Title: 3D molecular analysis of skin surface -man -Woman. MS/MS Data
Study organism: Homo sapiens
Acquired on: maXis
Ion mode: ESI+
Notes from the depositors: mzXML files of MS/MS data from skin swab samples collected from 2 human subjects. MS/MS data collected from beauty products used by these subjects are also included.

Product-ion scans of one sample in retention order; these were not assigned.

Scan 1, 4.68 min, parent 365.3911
126.054 (98), 129.002 (93), 234.976 (81), 240.227 (100), 262.214 (32), 278.942 (76), 298.968 (73), 300.877 (54), 327.194 (56), 349.140 (90), 354.162 (73), 363.274 (71)

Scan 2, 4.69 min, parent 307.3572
115.032 (71), 131.003 (87), 217.045 (65), 241.941 (98), 247.124 (23), 249.096 (85), 262.997 (52), 272.888 (73), 286.904 (98), 305.130 (100), 305.156 (98), 305.216 (46), 305.255 (90)

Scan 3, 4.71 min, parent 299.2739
123.123 (46), 131.003 (35), 148.100 (39), 151.094 (22), 161.014 (38), 181.818 (27), 198.972 (12), 209.796 (17), 233.895 (31), 239.238 (42), 240.230 (100), 253.062 (46), 257.247 (72), 277.260 (30), 279.228 (29), 281.951 (33), 283.168 (37), 294.096 (43)

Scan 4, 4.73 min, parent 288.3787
75.044 (68), 101.907 (96), 106.089 (94), 128.981 (70), 160.139 (78), 163.984 (64), 184.984 (92), 212.967 (76), 225.085 (76), 227.006 (54), 230.940 (80), 233.943 (80), 237.741 (58), 241.258 (90), 245.021 (78), 273.218 (80), 286.055 (100), 286.279 (100)

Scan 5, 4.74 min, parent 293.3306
98.986 (34), 102.088 (42), 115.092 (39), 142.126 (54), 158.119 (41), 160.133 (44), 171.141 (39), 208.947 (38), 252.970 (42), 257.123 (57), 258.983 (37), 267.075 (50), 269.219 (46), 270.873 (43), 271.991 (57), 273.221 (100), 274.220 (42), 291.250 (35)

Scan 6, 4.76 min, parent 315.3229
160.031 (87), 211.801 (82), 216.126 (100), 255.095 (98), 257.136 (76), 272.103 (62), 272.977 (84), 300.197 (42), 313.200 (78), 313.313 (96)

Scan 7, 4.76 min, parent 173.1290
125.133 (86), 129.072 (100), 130.007 (79), 130.046 (80), 130.975 (79)

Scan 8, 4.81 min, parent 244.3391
129.119 (96), 131.005 (70), 147.131 (100), 154.972 (53), 159.991 (51), 190.177 (67), 198.997 (39), 200.969 (51), 215.243 (7), 229.070 (60), 234.108 (86), 242.254 (37)

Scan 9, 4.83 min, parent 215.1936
113.130 (73), 149.010 (100), 174.988 (43), 213.051 (35)

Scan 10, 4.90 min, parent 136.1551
120.067 (69), 121.095 (100), 133.076 (69), 134.093 (43)

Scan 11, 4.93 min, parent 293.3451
95.072 (25), 118.942 (17), 160.134 (100), 161.135 (19), 207.979 (23), 211.984 (17), 231.131 (25), 251.084 (16), 257.152 (17), 264.872 (13), 264.895 (9), 265.167 (20), 273.218 (15)

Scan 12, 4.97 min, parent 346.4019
163.116 (28), 201.861 (17), 227.199 (100), 229.064 (30), 230.022 (27), 238.995 (24), 241.233 (14), 245.108 (30), 259.085 (30), 275.200 (22), 282.964 (19), 287.116 (22), 287.993 (17), 293.227 (23), 304.074 (22), 307.020 (27), 324.003 (26), 327.209 (17)
